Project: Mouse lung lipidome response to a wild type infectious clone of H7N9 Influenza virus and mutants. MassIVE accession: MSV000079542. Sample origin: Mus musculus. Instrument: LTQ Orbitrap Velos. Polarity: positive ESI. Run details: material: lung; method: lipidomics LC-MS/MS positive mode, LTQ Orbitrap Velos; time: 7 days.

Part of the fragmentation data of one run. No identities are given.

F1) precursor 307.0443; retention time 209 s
137.1156; 8
149.1087; 14
175.0161; 53
179.0803; 8
235.0292; 8
247.1221; 57
251.2296; 8
261.1360; 7
263.0262; 20
265.9658; 12
275.1297; 11
279.2099; 7
289.3303; 100
290.0574; 77

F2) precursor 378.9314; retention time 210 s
199.0183; 6
200.8752; 20
202.8982; 14
207.1872; 6
225.2602; 5
267.0919; 5
296.8682; 100
312.8972; 7
318.9420; 7
319.8916; 10
338.0491; 8
361.0898; 35
361.9387; 7
370.7722; 19

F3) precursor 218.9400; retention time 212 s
97.0702; 3
99.0618; 4
135.0229; 11
145.1666; 9
149.1440; 10
157.1458; 5
158.9880; 85
163.1991; 16
175.2003; 5
176.0202; 8
177.0507; 9
177.9428; 100
201.1823; 22
202.8047; 5

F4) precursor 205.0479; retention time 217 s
132.9160; 6
144.9006; 13
161.0918; 6
163.1922; 3
163.9336; 100
177.1376; 4
187.0714; 9
188.0927; 15

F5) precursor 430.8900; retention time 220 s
208.9182; 13
210.9432; 5
318.9284; 55
319.9603; 2
320.9079; 100
341.0081; 7
342.0367; 10
343.0749; 13
385.2582; 6
413.2457; 3

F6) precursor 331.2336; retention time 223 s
185.1378; 100
187.1046; 10
199.1517; 21
256.2000; 11

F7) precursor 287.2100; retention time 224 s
125.0668; 2
155.1451; 17
172.1475; 2
177.0265; 41
185.1801; 5
205.0016; 3
217.1712; 4
227.0676; 3
242.0875; 4
243.0648; 3
255.1587; 100
258.1350; 3
269.1278; 17
270.1679; 11

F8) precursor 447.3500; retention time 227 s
85.0954; 18
141.0162; 50
287.8426; 3
289.1535; 100
307.1392; 23
343.0888; 7
389.1684; 6
402.3481; 9
403.2403; 4
415.2606; 3
429.2414; 18
430.2783; 24
431.0720; 98
432.0343; 4

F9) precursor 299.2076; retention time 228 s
155.0383; 12
184.1732; 5
198.1064; 100
199.0736; 3
210.1343; 3
254.2168; 4
256.1362; 13
267.2134; 6
281.1985; 7

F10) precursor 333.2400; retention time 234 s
185.1154; 56
186.0968; 75
187.1140; 100
188.1156; 10
189.1864; 7
199.1804; 9
200.1296; 18
201.0924; 20
256.2393; 4
257.2770; 7
258.2146; 18
269.0742; 3
288.1960; 3
315.1306; 7

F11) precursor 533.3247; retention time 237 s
344.1911; 4
375.2382; 6
424.3799; 4
431.4109; 6
432.3354; 21
469.6823; 5
470.3631; 5
480.3803; 4
487.3181; 12
488.3969; 100
489.2314; 4
515.3887; 29
516.3593; 8
524.9423; 11

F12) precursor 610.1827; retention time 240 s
149.0447; 19
221.0840; 28
222.0842; 20
239.0941; 12
281.0510; 13
282.0509; 11
285.0089; 29
286.0090; 21
299.0615; 18
300.0614; 14
355.0691; 77
356.0699; 100
401.9838; 16
416.0371; 12

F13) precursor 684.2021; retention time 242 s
149.0446; 36
167.0553; 4
221.0837; 33
225.0423; 29
239.0945; 15
281.0508; 13
285.0096; 18
299.0607; 12
341.0175; 77
355.0690; 58
359.0282; 100
400.9826; 11
429.0880; 30
475.0030; 7

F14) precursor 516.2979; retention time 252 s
177.0843; 8
279.2648; 11
297.1797; 11
319.2852; 9
373.1579; 12
435.2914; 21
439.1742; 10
453.2090; 53
471.2416; 81
472.0510; 7
480.3584; 11
481.2609; 9
498.3067; 100
499.3725; 94

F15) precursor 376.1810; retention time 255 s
151.0793; 15
169.1440; 17
181.0421; 18
195.0795; 13
211.1321; 16
270.3349; 25
271.2268; 13
313.2344; 44
316.1726; 24
331.2531; 100
346.1739; 38
357.6559; 22
358.3524; 58
359.2558; 67

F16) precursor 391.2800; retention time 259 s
98.0971; 4
110.0972; 4
116.0704; 11
117.0736; 6
139.1824; 3
149.0231; 100
156.8496; 3
167.0340; 6
199.1424; 6
201.1472; 5
247.1529; 6
288.1913; 14
289.1939; 16
290.1968; 51

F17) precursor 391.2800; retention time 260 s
113.0552; 37
148.9307; 98
166.9576; 25
201.0632; 3
245.2197; 2
261.1540; 21
278.0579; 2
279.1082; 100
288.2243; 3
289.1704; 4
290.1707; 9
346.2423; 5
373.3781; 6

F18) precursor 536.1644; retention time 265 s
147.0657; 5
149.0448; 58
167.0552; 11
221.0839; 13
223.0635; 10
225.0431; 4
239.0945; 5
281.0512; 79
299.0617; 100
326.9655; 8
341.0179; 11
344.9762; 24
359.0286; 14
415.0365; 47

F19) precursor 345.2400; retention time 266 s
116.0706; 97
117.0739; 55
118.0747; 28
159.1135; 2
160.1164; 3
199.1442; 12
200.1475; 9
201.1600; 79
202.1631; 100
203.1653; 100
327.2353; 2
345.2403; 49

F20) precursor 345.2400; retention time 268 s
116.0485; 4
199.1309; 7
200.1465; 9
201.0969; 74
202.1084; 79
203.0793; 100
270.1234; 3
327.2372; 4

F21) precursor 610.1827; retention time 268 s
149.0448; 16
167.0552; 3
221.0840; 28
239.0946; 12
266.9988; 5
281.0511; 16
285.0096; 29
299.0618; 18
344.9754; 5
355.0696; 100
400.9843; 10
415.0363; 10
418.9953; 6
425.3268; 2

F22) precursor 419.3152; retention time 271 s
127.0703; 44
149.0503; 7
261.1454; 3
275.0564; 100
275.9595; 4
289.2335; 4
293.2122; 31
328.2322; 6
356.0165; 8
374.1584; 16
383.1760; 7
384.3533; 13
401.2559; 10
402.2587; 6

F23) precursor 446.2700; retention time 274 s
129.0911; 8
177.0544; 100
191.1064; 7
217.0216; 6
226.0965; 6
233.1159; 9
277.1410; 7
342.0167; 8
355.2111; 24
360.0296; 19
364.3471; 6
383.2129; 12
414.4286; 6
446.2758; 58

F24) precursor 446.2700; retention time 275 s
129.0445; 19
176.9754; 54
221.0197; 29
233.1283; 21
277.1335; 31
309.0811; 15
327.0986; 92
355.1902; 65
365.1801; 55
383.1929; 100
401.1631; 14
428.4312; 11
429.4260; 13
430.1217; 93

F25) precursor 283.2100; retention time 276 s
130.0862; 12
199.1438; 69
283.2127; 100

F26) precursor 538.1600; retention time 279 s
149.0447; 100
151.0413; 24
167.0552; 17
281.0509; 60
282.0511; 30
283.0481; 61
299.0614; 72
300.0615; 31
301.0585; 92
344.9756; 10
345.9760; 14
346.9733; 38
361.0253; 17
417.0347; 26

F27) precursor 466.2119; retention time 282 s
151.1173; 12
181.0378; 16
210.9311; 16
292.0622; 29
393.2660; 9
403.2346; 100
408.2972; 16
410.1515; 10
420.4214; 15
421.3808; 60
424.0947; 17
436.2894; 39
448.3522; 61
449.3274; 18

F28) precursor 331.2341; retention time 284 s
185.1150; 100
186.0724; 2
187.1374; 10
199.1341; 20
252.9997; 11
254.9602; 4
256.2850; 12
271.3085; 2
286.1898; 4
313.2512; 3

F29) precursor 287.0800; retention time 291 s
144.0880; 8
177.0443; 100
185.1676; 12
187.1494; 25
226.2855; 3
227.1981; 12
228.2159; 5
230.1965; 7
241.1100; 4
242.1414; 9
243.1650; 4
245.1950; 5
269.2148; 47
270.2379; 16

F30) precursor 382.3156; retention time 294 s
103.0472; 100
175.1527; 58
301.3423; 7
308.0966; 7
309.1330; 9
319.2355; 11
323.6983; 5
333.9166; 7
336.4074; 5
337.2534; 60
338.3635; 5
347.1250; 5
364.2995; 46
365.2718; 27

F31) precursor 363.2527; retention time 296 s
148.8508; 13
233.1252; 4
247.0491; 100
265.1839; 24
300.1740; 9
302.9388; 3
317.2291; 2
318.1824; 6
321.9438; 5
327.1629; 3
331.2883; 4
345.2958; 26
346.2026; 7

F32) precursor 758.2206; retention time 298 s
149.0446; 83
167.0551; 18
184.0730; 18
221.0837; 41
225.0422; 42
239.0935; 16
281.0507; 85
285.0079; 25
299.0619; 100
341.0172; 51
344.9760; 39
355.0694; 21
359.0286; 77
415.0350; 27

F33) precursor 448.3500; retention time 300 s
99.1366; 20
141.1192; 72
289.1337; 63
290.1729; 100
307.1016; 26
308.1707; 42
329.0581; 27
367.2467; 56
385.1920; 91
393.0967; 39
403.2701; 48
430.2943; 71
431.3850; 48
432.2019; 68

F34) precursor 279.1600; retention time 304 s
149.0467; 29
167.0325; 8
173.1947; 3
203.1366; 5
204.1630; 7
205.0001; 100
219.1371; 5
221.1398; 3
223.1875; 5
237.1517; 5
237.9043; 5
243.2041; 6
251.2211; 5
261.2273; 29

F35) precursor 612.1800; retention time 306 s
149.0447; 24
221.0841; 29
223.0802; 13
239.0939; 12
281.0498; 12
283.0480; 11
285.0095; 24
286.0095; 11
287.0060; 17
299.0616; 18
355.0695; 66
356.0701; 39
357.0671; 100
402.9813; 15

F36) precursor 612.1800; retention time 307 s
221.0108; 4
281.0078; 6
354.9996; 65
356.0635; 35
357.0771; 100
357.8661; 5
371.0619; 5
373.2020; 5
417.1645; 5
427.4852; 4
549.3991; 4
579.2128; 9
594.3388; 9
595.2457; 11

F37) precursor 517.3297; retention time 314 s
342.2992; 9
391.2175; 9
413.3822; 5
436.3670; 8
454.3295; 11
457.4981; 5
459.5292; 7
464.3542; 5
472.4355; 21
473.3991; 9
482.4093; 100
499.0912; 15
499.7104; 32
500.4049; 36

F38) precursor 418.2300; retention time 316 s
120.9917; 11
180.9912; 11
193.1694; 10
223.0667; 10
255.2961; 12
327.1466; 41
337.1797; 15
355.2381; 100
365.2698; 16
373.2328; 82
383.2526; 76
388.2652; 15
400.2094; 33
401.3197; 17

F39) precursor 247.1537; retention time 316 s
121.1015; 5
135.1170; 5
142.0038; 6
143.0112; 11
157.0267; 28
159.0057; 20
159.0418; 7
161.0214; 13
169.0251; 6
171.0177; 19
171.0433; 5
201.0162; 77
203.0319; 100
204.0362; 7

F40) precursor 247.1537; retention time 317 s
104.9148; 2
107.1367; 5
109.0389; 4
113.0955; 4
124.1306; 5
131.0571; 3
141.1645; 3
177.1940; 7
187.1458; 3
199.1867; 3
203.0653; 100
204.1868; 3
204.9798; 5
219.1359; 11

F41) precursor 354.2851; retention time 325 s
103.0208; 100
175.0709; 70
267.0856; 4
291.2164; 2
309.2459; 20
319.2107; 3
336.2546; 11
337.2246; 46

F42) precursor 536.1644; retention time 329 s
147.0656; 5
149.0447; 60
167.0552; 13
221.0839; 13
223.0632; 12
225.0424; 4
239.0943; 6
281.0510; 86
299.0615; 100
326.9649; 7
341.0179; 12
344.9757; 23
359.0280; 15
415.0363; 49

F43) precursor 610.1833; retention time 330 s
149.0447; 14
167.0552; 4
221.0839; 30
239.0946; 13
266.9992; 5
281.0513; 16
285.0096; 30
299.0615; 19
344.9766; 5
355.0696; 100
400.9844; 12
415.0366; 9
418.9944; 7
425.3253; 5

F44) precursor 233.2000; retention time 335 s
149.1199; 8
151.1022; 18
152.1492; 9
159.0283; 10
172.9959; 28
174.9792; 12
177.0347; 17
187.1671; 11
191.1914; 21
191.9691; 19
197.1626; 17
201.0747; 9
215.1384; 100
216.2120; 14

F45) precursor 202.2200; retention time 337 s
76.0989; 4
99.0374; 7
138.0209; 4
141.1618; 7
142.0375; 88
143.0822; 11
146.1652; 5
157.0737; 8
157.9854; 13
160.0633; 14
160.9880; 67
162.0311; 89
184.0954; 29
185.1866; 100

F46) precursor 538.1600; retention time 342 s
149.0446; 91
151.0413; 27
223.0648; 13
281.0507; 71
282.0508; 37
283.0480; 76
299.0611; 83
300.0624; 38
301.0585; 100
343.0148; 13
344.9767; 13
346.9732; 35
361.0265; 17
417.0345; 84

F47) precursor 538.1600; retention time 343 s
281.0138; 10
282.0143; 5
282.9935; 14
297.1531; 2
347.3521; 2
475.3265; 4
493.4830; 3
505.1092; 47
520.4700; 22
521.1326; 100

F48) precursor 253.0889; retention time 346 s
123.0348; 6
141.1607; 7
153.0219; 5
165.0853; 6
175.1512; 7
177.1378; 9
193.1231; 10
194.9965; 17
197.1404; 18
207.1786; 11
211.1858; 7
217.1313; 32
235.1040; 100
236.0962; 7

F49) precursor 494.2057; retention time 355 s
113.0307; 11
169.0461; 5
185.0465; 5
362.1997; 6
364.2780; 11
391.2679; 6
395.2974; 5
406.2302; 5
413.2621; 10
431.3327; 24
434.5077; 8
449.2237; 100
476.2470; 31
477.2966; 8

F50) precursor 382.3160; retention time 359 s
103.0278; 100
123.0900; 4
175.0473; 74
232.0682; 24
319.1471; 4
320.0189; 4
323.2072; 8
324.0865; 5
337.2321; 57
337.8716; 3
340.7827; 6
346.1747; 3
364.2970; 49
365.3360; 10

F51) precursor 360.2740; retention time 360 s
85.0003; 31
144.9571; 42
163.0927; 7
169.0909; 4
181.1732; 26
199.2025; 12
283.1706; 46
297.2584; 27
300.0891; 5
301.1741; 100
302.1793; 13
315.1813; 57
342.2031; 21
343.2627; 29

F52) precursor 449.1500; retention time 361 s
281.1802; 3
285.1022; 5
373.2273; 5
389.2662; 7
391.1378; 4
393.1004; 100
393.8148; 4
404.3635; 10
413.2748; 8
414.3856; 4
416.9083; 3
431.2897; 43
432.3483; 8
433.0476; 17

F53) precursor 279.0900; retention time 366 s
148.9930; 20
163.1082; 7
167.0241; 5
203.1360; 3
204.9633; 100
219.1317; 6
221.0490; 5
223.1384; 3
233.1836; 4
235.1284; 3
237.0752; 3
243.2566; 8
261.1756; 34
261.9837; 4

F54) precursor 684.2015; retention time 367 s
149.0447; 31
167.0552; 6
221.0838; 38
225.0429; 30
239.0945; 13
281.0500; 13
285.0096; 19
299.0614; 12
341.0176; 70
355.0694; 62
359.0284; 100
400.9843; 12
418.9968; 7
429.0888; 28

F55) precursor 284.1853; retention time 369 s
166.2133; 4
186.1026; 4
223.1304; 5
224.2766; 5
226.1139; 6
228.2026; 4
239.0815; 100
239.9484; 6
243.0569; 5
243.9274; 3
249.0979; 3
256.2277; 9
266.2233; 29
267.2297; 19

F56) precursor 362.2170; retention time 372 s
123.1013; 3
148.9752; 13
233.1574; 4
247.0637; 100
247.8768; 3
265.1500; 22
300.1685; 6
303.2646; 4
305.2069; 4
318.1018; 14
321.8534; 7
327.2421; 5
345.2556; 31
346.3044; 9

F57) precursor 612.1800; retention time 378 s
149.0444; 22
221.0838; 26
223.0800; 13
239.0934; 12
281.0508; 10
285.0091; 26
287.0058; 18
299.0617; 11
301.0586; 11
355.0696; 55
356.0700; 41
357.0670; 100
402.9812; 14
417.0356; 12

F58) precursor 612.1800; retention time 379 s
221.0610; 5
222.1630; 4
223.0777; 4
281.0824; 6
283.1226; 5
355.0662; 72
356.1090; 33
357.0581; 100
371.1568; 5
373.0834; 9
427.2791; 6
567.5735; 4
579.2523; 8
595.0059; 13

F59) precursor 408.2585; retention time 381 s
113.0260; 9
114.9751; 7
123.0382; 8
141.1748; 7
169.1817; 7
278.1512; 11
327.3177; 6
329.1431; 7
334.1877; 7
345.2212; 54
348.0758; 6
363.2529; 100
390.2173; 66
391.2053; 18

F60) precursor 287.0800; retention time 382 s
97.0935; 3
177.0723; 100
185.1932; 6
213.2432; 6
225.0544; 4
227.1038; 12
229.0762; 6
231.0594; 5
240.8576; 4
242.1830; 4
246.0170; 7
268.1169; 6
269.1497; 29
270.2732; 18
